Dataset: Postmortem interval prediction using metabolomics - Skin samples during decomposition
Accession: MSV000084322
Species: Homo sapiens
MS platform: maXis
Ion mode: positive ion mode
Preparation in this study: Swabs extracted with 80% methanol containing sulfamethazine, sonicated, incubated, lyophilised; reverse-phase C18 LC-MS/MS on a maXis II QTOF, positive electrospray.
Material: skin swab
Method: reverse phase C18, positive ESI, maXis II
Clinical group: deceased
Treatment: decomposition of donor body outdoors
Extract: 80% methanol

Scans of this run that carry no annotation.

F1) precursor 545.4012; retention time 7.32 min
peak_mz = 117.085,163.147,169.097,189.055,199.020,209.125,235.148,236.076,237.152,239.180,247.163,263.183,277.160,281.159,297.187,302.253,313.165,316.219,337.105,337.245,343.099,365.105,371.300,373.269,375.223,396.220,417.181,429.271,439.353,469.395,502.283,542.305,542.467,543.321,543.405,545.403
Height = 27,21,20,23,25,26,24,19,22,22,19,21,26,25,27,23,19,19,114,26,27,22,22,22,27,20,25,26,18,18,22,35,30,81,21,1000

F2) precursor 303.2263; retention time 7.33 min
peak_mz = 89.024,145.088,157.103,159.953,161.087,207.141,219.159,221.152,235.090,247.245,249.237,261.073,290.728,301.076,301.212
Height = 544,1000,424,98,212,174,255,310,255,168,217,179,98,141,196

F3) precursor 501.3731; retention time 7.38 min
peak_mz = 151.072,163.071,163.142,167.065,169.047,182.018,189.102,223.030,233.041,237.139,240.083,241.998,242.044,250.304,251.175,261.117,263.096,266.130,271.148,277.086,325.274,334.212,334.273,339.229,351.304,395.810,427.251,440.331,463.270,482.322,482.428,483.327,485.373,498.272,499.334,499.385
Height = 487,648,487,351,441,414,414,433,522,685,495,396,378,586,423,1000,504,487,441,387,450,405,396,586,360,532,648,621,595,423,631,396,495,640,360,612

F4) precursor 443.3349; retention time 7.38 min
peak_mz = 107.090,137.130,160.109,166.097,173.079,179.069,190.108,199.150,219.208,228.972,233.078,271.219,273.174,280.279,285.201,293.279,307.269,315.090,327.259,353.250,357.237,369.270,374.335,391.338,397.256,403.305,408.268,408.375,423.344,424.261,426.341,427.368,441.163,441.283,441.328,443.336
Height = 157,146,129,116,118,286,108,185,142,110,161,133,170,110,189,114,120,163,110,114,105,144,131,120,108,110,133,110,114,118,129,127,146,151,123,1000

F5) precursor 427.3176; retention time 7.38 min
peak_mz = 137.096,151.142,157.063,159.103,165.084,173.068,173.117,174.062,178.062,182.122,184.076,188.995,197.093,197.216,211.121,227.169,238.054,248.191,250.123,251.180,287.203,292.201,296.230,297.254,301.111,311.301,321.262,381.327,391.275,393.338,409.307,410.325,411.285,411.381,425.198,425.352
Height = 775,416,652,427,798,562,1000,551,438,427,674,461,450,528,416,596,438,506,888,551,753,461,517,573,427,438,528,652,618,461,933,506,461,472,472,663

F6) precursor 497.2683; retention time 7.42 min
peak_mz = 110.106,123.115,129.085,165.130,169.075,213.073,216.098,233.213,245.131,245.212,246.113,249.207,255.001,261.099,263.170,294.144,295.204,296.226,307.190,311.253,314.175,317.230,329.082,337.215,383.263,385.125,385.154,437.301,441.126,441.194,441.217,482.359,495.223,495.288,495.354,497.270
Height = 47,40,45,67,39,38,42,46,34,34,44,54,35,47,75,55,43,79,36,47,34,39,34,38,36,35,61,34,45,115,143,35,152,41,128,1000

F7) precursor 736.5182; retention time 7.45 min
peak_mz = 142.085,155.065,155.137,172.100,179.077,184.069,190.109,206.112,213.171,234.202,275.164,279.133,325.200,326.203,338.104,339.287,352.243,378.392,411.358,435.198,435.265,479.343,480.258,503.108,538.455,556.332,556.372,556.447,557.439,561.471,574.457,575.430,575.472,697.453,732.412,736.515
Height = 237,156,165,395,374,201,329,174,186,165,249,174,195,204,150,180,168,195,168,153,219,159,174,180,258,225,156,847,198,159,1000,243,491,195,243,275

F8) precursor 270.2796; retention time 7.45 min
peak_mz = 97.070,97.099,111.083,111.116,115.075,125.097,129.094,137.090,139.117,163.812,167.114,179.187,181.128,181.150,185.147,185.188,196.171,209.231,229.217,233.228,234.212,234.243,251.225,251.249,270.277
Height = 90,104,66,82,91,99,119,95,75,73,55,121,73,90,64,133,108,40,99,64,60,93,154,99,1000

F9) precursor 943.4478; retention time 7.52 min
peak_mz = 129.080,194.123,259.030,313.130,315.097,332.169,349.181,363.310,367.178,369.098,393.221,399.240,425.139,450.213,454.141,460.373,471.180,479.267,485.313,499.153,499.176,499.238,507.272,521.331,527.219,545.232,601.112,601.209,601.309,602.219,602.268,602.317,603.229,603.309,610.371,931.082
Height = 30,31,91,31,181,39,39,40,30,31,43,45,39,47,31,35,31,54,31,36,31,30,38,41,51,111,56,151,1000,34,99,333,79,120,31,34

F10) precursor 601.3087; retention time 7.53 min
peak_mz = 117.090,129.102,133.056,159.015,175.109,179.063,183.115,207.176,208.181,214.042,233.171,235.087,241.026,249.072,259.037,261.101,281.102,285.221,315.042,315.085,315.110,316.106,323.257,365.148,389.151,389.216,471.175,499.239,527.190,527.235,545.193,545.237,585.294,598.483,599.437,601.313
Height = 117,66,66,64,41,55,44,56,40,55,85,43,42,58,160,85,47,43,68,96,128,88,46,95,51,50,75,71,54,130,49,65,48,44,55,1000

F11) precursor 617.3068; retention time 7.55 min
peak_mz = 87.041,138.056,143.092,150.067,167.024,171.106,176.071,181.095,191.112,211.149,212.142,213.069,249.158,255.188,271.180,275.010,287.106,299.207,303.040,312.198,316.076,317.171,331.107,333.082,333.113,338.120,347.163,389.174,447.243,557.314,581.386,615.323,615.404,615.436,615.484,617.300
Height = 148,170,135,114,119,119,110,135,137,152,119,182,141,112,123,112,121,271,121,141,108,141,161,164,135,166,130,108,146,152,114,191,267,318,119,1000

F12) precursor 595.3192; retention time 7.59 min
peak_mz = 98.060,99.005,110.058,124.092,145.089,155.066,162.976,169.099,173.085,180.969,180.991,183.163,199.002,214.090,233.168,237.049,239.045,251.184,253.047,253.132,262.999,283.244,306.053,337.221,349.174,353.013,409.124,464.915,465.184,466.179,521.256,522.247,593.251,593.331,593.405,595.325
Height = 218,436,221,208,403,208,274,175,323,228,1000,214,393,254,264,182,264,274,528,178,231,201,238,287,370,254,257,228,307,313,182,191,208,294,241,924

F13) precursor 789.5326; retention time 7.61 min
peak_mz = 105.036,117.096,177.155,179.145,181.126,184.033,184.072,185.080,189.093,191.146,204.169,211.116,226.082,245.235,310.233,331.226,337.122,337.239,339.270,365.131,381.254,415.275,440.393,470.315,471.279,477.301,477.333,507.229,525.257,531.301,570.303,786.574,787.463,787.531,787.564,789.528
Height = 35,29,22,29,23,34,190,31,23,22,21,22,35,25,21,25,40,23,22,63,24,26,24,23,28,39,23,22,32,23,26,34,33,54,68,1000

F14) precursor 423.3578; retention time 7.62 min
peak_mz = 118.074,121.097,123.047,123.119,141.062,157.118,163.149,171.086,173.126,175.152,176.157,179.103,179.146,180.991,181.992,191.152,193.142,198.981,203.174,209.116,228.189,231.136,237.021,293.113,294.133,330.237,339.261,361.296,367.161,404.279,404.339,405.325,405.353,406.341,421.312,421.332
Height = 364,351,437,464,338,371,464,391,397,404,384,358,404,801,576,351,344,404,563,378,391,371,490,682,351,371,351,371,351,358,457,1000,748,563,464,536

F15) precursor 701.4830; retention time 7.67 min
peak_mz = 161.132,166.134,178.089,179.147,194.160,195.135,227.126,248.170,260.200,274.120,277.212,284.200,309.176,310.303,337.027,338.103,343.145,349.184,356.269,389.317,410.282,419.234,421.118,425.216,461.392,504.294,561.452,621.473,681.507,682.425,685.450,686.437,686.507,699.107,699.485,701.477
Height = 28,29,28,30,30,29,30,26,28,34,38,35,26,26,27,32,29,28,29,33,27,27,28,31,44,34,37,37,31,27,27,29,37,29,37,1000

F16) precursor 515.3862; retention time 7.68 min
peak_mz = 119.090,121.088,125.095,127.118,136.125,149.062,157.088,167.074,175.059,175.091,177.103,195.105,196.101,203.181,207.080,217.127,224.089,227.133,231.124,232.178,233.074,237.042,237.160,303.169,341.129,403.229,419.274,437.344,453.310,455.340,459.367,495.345,496.353,500.334,513.305,515.391
Height = 93,93,114,110,97,132,101,97,124,93,170,112,101,153,110,120,126,139,89,85,89,139,110,85,99,87,89,126,151,124,145,97,104,95,155,1000

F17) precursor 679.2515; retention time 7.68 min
peak_mz = 137.012,183.101,186.164,203.093,210.151,215.178,261.115,263.130,268.218,282.152,309.246,309.274,310.283,327.226,328.329,332.243,337.013,337.068,337.100,338.061,338.111,365.073,365.133,366.088,366.139,367.137,377.308,378.276,437.326,662.371,676.432,677.286,677.329,677.413,677.498,677.547
Height = 32,30,29,37,33,37,34,39,32,28,44,52,35,35,38,29,37,117,293,48,90,100,1000,57,129,50,32,53,46,31,42,31,28,62,60,35

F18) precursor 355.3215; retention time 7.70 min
peak_mz = 91.058,95.088,97.051,98.101,99.057,99.086,111.100,113.094,125.114,135.081,147.085,149.099,197.160,207.218,213.191,219.151,228.156,235.254,241.216,251.240,253.164,275.190,302.287,308.219,310.324,311.313,318.247,320.298,331.300,332.283,333.310,337.295,337.316,338.336,353.268,355.317
Height = 149,365,255,184,298,234,213,188,160,238,135,213,174,280,177,145,163,266,206,188,145,220,153,199,174,177,142,106,514,142,131,128,184,145,301,1000

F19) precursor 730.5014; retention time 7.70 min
peak_mz = 105.071,173.126,175.143,182.097,197.080,197.140,201.170,203.191,215.176,220.205,237.147,237.213,243.213,244.211,252.189,261.185,269.207,317.242,335.256,336.250,337.110,383.199,389.299,415.181,570.224,571.373,571.471,572.386,572.479,573.480,587.453,609.378,712.330,712.488,713.496,714.491
Height = 125,78,80,94,58,73,86,69,59,76,119,110,103,65,58,63,70,119,72,104,180,61,58,87,61,107,1000,61,477,150,74,58,70,893,467,128

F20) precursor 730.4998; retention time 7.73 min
peak_mz = 97.069,97.105,121.098,135.111,146.818,149.129,156.109,161.094,201.164,226.153,237.217,239.131,249.161,258.204,304.255,304.280,317.263,336.264,337.104,351.181,369.275,467.360,571.468,572.472,577.415,587.443,588.376,712.175,712.419,712.480,713.361,713.492,714.459,715.428,727.427,728.463
Height = 154,141,147,105,119,102,109,102,241,104,128,109,126,107,117,115,160,143,234,122,111,126,1000,810,102,111,130,164,269,780,139,716,149,117,104,109

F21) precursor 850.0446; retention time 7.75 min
peak_mz = 166.039,184.079,187.104,193.121,228.892,231.915,244.125,245.934,246.926,247.918,256.954,269.032,278.196,282.964,287.995,289.238,299.934,340.919,349.982,431.952,437.183,451.943,455.196,484.349,537.351,675.972,713.210,737.450,807.829,807.909,808.009,808.987,810.013,829.607,847.549,850.050
Height = 57,113,67,59,57,60,63,88,59,68,66,79,60,67,79,66,56,67,64,56,65,57,61,56,66,94,64,61,68,111,1000,293,65,80,86,431

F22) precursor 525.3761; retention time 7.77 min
peak_mz = 99.084,109.069,109.105,150.040,195.055,207.098,208.111,209.127,211.040,211.101,212.138,217.154,221.197,231.143,245.135,245.188,263.053,267.131,267.231,279.234,283.190,294.213,299.267,323.118,425.302,451.210,456.503,505.410,506.292,507.412,522.435,523.178,523.306,523.363,523.426,525.375
Height = 52,46,75,48,41,93,46,52,40,36,36,41,43,70,63,36,41,49,55,36,53,35,39,55,40,51,37,36,48,44,59,53,187,935,129,1000

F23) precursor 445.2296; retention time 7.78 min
peak_mz = 149.148,191.112,213.169,217.124,231.131,233.078,252.153,259.031,267.239,269.169,273.168,295.188,321.226,334.347,341.260,349.245,365.208,389.175,395.367,405.257,425.233,425.296,426.323,427.332,427.368,443.189,443.268,443.336,443.377,445.230
Height = 128,145,170,103,78,180,42,164,96,71,73,120,113,84,46,76,36,80,86,155,71,80,90,67,99,61,285,457,76,1000

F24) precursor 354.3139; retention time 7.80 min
peak_mz = 95.053,111.117,114.131,129.071,133.100,162.111,179.186,208.147,243.182,301.297,313.300,314.293,331.006,331.223,331.277,331.298,332.281,332.316,335.283,337.324,339.191
Height = 190,893,440,500,536,655,607,667,560,357,488,857,571,405,393,500,262,381,786,1000,131

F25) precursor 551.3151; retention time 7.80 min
peak_mz = 115.068,121.104,125.136,167.114,184.105,187.137,207.188,209.135,210.122,221.205,258.111,273.145,278.212,282.284,295.161,308.320,310.259,315.177,345.150,371.234,379.215,381.192,394.228,427.341,439.205,451.270,477.243,495.206,499.428,521.338,530.496,534.425,549.290,549.354,549.393,551.322
Height = 60,63,49,56,34,37,48,34,37,69,44,44,41,60,62,62,41,48,55,41,51,40,35,38,38,47,46,95,46,55,41,39,40,132,69,1000

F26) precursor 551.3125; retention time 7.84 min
peak_mz = 139.116,145.100,184.062,187.146,198.221,205.047,227.162,229.181,235.158,237.119,241.196,253.131,257.155,292.271,299.172,316.174,317.184,321.168,328.290,349.211,375.151,385.238,388.256,408.242,424.211,454.356,477.251,495.259,496.260,513.393,534.359,534.406,548.359,549.299,549.406,551.316
Height = 45,85,67,58,65,50,52,77,47,50,55,58,65,55,56,56,61,51,64,68,58,52,56,46,63,50,51,87,65,52,73,51,55,241,271,1000

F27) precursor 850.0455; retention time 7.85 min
peak_mz = 119.089,165.130,231.204,236.939,247.902,248.248,268.165,268.786,288.193,292.203,307.189,313.202,317.126,322.879,327.203,345.186,359.149,388.978,412.305,451.947,471.956,503.359,523.844,539.344,566.924,578.287,601.464,676.011,718.453,752.577,807.869,808.003,809.010,846.532,847.560,848.477
Height = 75,69,61,60,62,64,69,61,70,85,60,57,86,74,74,60,57,74,75,70,109,60,106,57,61,85,60,68,60,57,82,1000,217,109,131,63

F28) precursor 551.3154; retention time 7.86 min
peak_mz = 99.045,129.025,162.968,164.138,195.121,244.186,251.121,275.130,297.117,299.029,324.196,365.117,376.186,377.199,378.175,421.187,422.185,425.319,434.425,449.265,449.315,450.254,451.272,472.738,477.249,478.251,495.247,531.360,533.406,539.376,548.257,548.310,549.294,549.357,549.488,551.317
Height = 22,27,21,24,20,18,20,22,18,18,22,18,20,34,23,30,19,24,23,43,21,30,23,22,52,44,28,19,32,23,18,20,30,44,45,1000

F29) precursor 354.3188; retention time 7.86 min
peak_mz = 83.089,140.106,149.115,152.109,183.175,239.239,269.205,296.194,313.294,331.290,331.314,352.337
Height = 933,581,744,446,514,541,622,662,527,433,1000,473

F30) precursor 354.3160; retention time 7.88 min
peak_mz = 81.069,97.045,99.083,107.071,117.072,171.141,177.080,185.157,191.181,192.181,211.187,223.105,233.223,249.223,255.211,269.234,271.160,273.187,281.133,314.273,331.301,335.267,337.302,354.321
Height = 454,303,308,243,265,189,265,260,124,341,481,216,281,151,184,151,260,81,249,173,1000,276,281,546

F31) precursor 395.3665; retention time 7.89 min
peak_mz = 81.068,96.085,109.100,131.084,154.171,159.118,160.118,161.138,173.139,184.140,185.126,199.150,207.200,215.166,229.201,241.202,243.202,245.171,251.151,251.179,255.210,257.228,261.254,267.154,270.235,271.145,275.262,313.190,341.328,342.321,375.237,375.303,393.207,393.310,393.350,395.361
Height = 132,112,166,178,106,115,138,117,103,172,106,195,115,192,100,117,106,103,163,117,123,80,83,198,183,123,149,117,160,143,203,97,169,229,410,1000

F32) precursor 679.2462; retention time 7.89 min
peak_mz = 118.077,167.104,189.096,189.164,209.107,234.124,263.134,265.029,267.163,268.109,293.070,299.209,310.146,310.197,328.232,333.101,337.113,338.102,349.059,356.202,365.139,366.102,366.146,381.226,406.166,436.306,443.195,467.321,516.427,528.334,534.367,640.941,675.432,677.339,677.384,677.449
Height = 108,135,94,88,147,108,118,100,163,100,104,129,98,131,82,165,196,216,84,86,1000,82,331,108,98,80,102,90,106,84,100,86,114,102,220,135

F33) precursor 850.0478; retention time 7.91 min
peak_mz = 161.102,199.098,215.162,228.906,260.125,308.158,319.941,356.217,357.323,359.946,365.084,388.994,412.954,413.367,431.961,471.956,476.237,480.357,537.256,543.887,543.959,573.419,583.981,591.449,609.343,650.563,655.982,675.840,675.957,807.848,807.998,808.975,830.728,846.376,847.590,850.056
Height = 170,97,95,122,130,110,105,118,132,162,134,101,105,95,166,144,103,134,144,99,182,99,95,116,187,140,138,112,197,144,1000,176,116,101,136,314

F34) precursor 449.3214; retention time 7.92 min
peak_mz = 95.080,109.105,125.056,170.100,187.151,189.175,208.117,213.132,219.146,219.178,238.169,261.112,261.249,284.253,297.228,300.251,314.241,317.225,321.213,355.255,363.197,363.254,365.190,377.317,391.058,393.358,410.289,410.342,416.338,430.332,433.372,447.295,447.337,449.321
Height = 64,211,214,173,154,211,304,214,94,177,120,94,218,150,199,169,180,211,132,165,195,132,60,158,53,252,71,143,128,180,211,267,301,1000

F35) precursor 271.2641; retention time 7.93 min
peak_mz = 95.093,173.153,181.159,233.223,234.248
Height = 833,833,569,1000,777

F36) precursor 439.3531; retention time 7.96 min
peak_mz = 93.072,167.184,189.160,192.177,202.104,220.164,221.150,222.166,227.227,229.150,233.154,245.231,251.168,251.192,253.149,269.179,269.231,296.317,304.134,312.278,325.251,327.282,353.119,384.317,398.226,403.351,419.250,421.269,421.323,422.369,423.331,436.911,437.283,437.338,437.387,439.351
Height = 229,257,119,156,151,252,275,229,261,138,229,225,115,229,280,165,170,211,220,275,174,87,147,188,202,161,142,257,193,165,197,128,211,335,523,1000

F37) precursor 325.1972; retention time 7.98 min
peak_mz = 145.103,171.139,181.157,186.178,191.141,240.183,265.181,265.251,269.147,283.250,284.274,284.304,293.286,307.105,307.268,323.187,323.245,325.198
Height = 52,25,49,69,38,49,49,119,76,66,61,31,43,44,48,70,87,1000

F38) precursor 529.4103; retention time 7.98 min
peak_mz = 95.085,125.140,140.070,147.131,154.078,169.034,176.106,183.222,187.120,189.167,190.113,198.126,199.137,211.060,219.175,223.057,229.156,251.061,252.063,253.146,269.059,277.144,317.331,325.125,341.247,353.192,390.300,433.329,435.317,450.355,468.342,508.359,510.405,512.335,527.385,529.406
Height = 73,81,67,92,88,72,67,92,78,186,79,95,109,88,127,70,101,116,64,69,88,88,72,76,83,94,67,78,70,86,97,195,118,76,139,1000

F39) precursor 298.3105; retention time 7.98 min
peak_mz = 106.963,153.122,181.150,181.164,183.141,191.859,239.233,243.212,257.255,279.223
Height = 478,493,390,360,382,162,309,323,1000,309

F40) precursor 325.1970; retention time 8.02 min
peak_mz = 86.034,95.887,97.071,127.154,171.120,215.182,226.047,227.245,284.305,290.242,295.952,307.270,323.214,325.195
Height = 21,24,85,105,65,53,65,72,59,27,24,85,56,1000
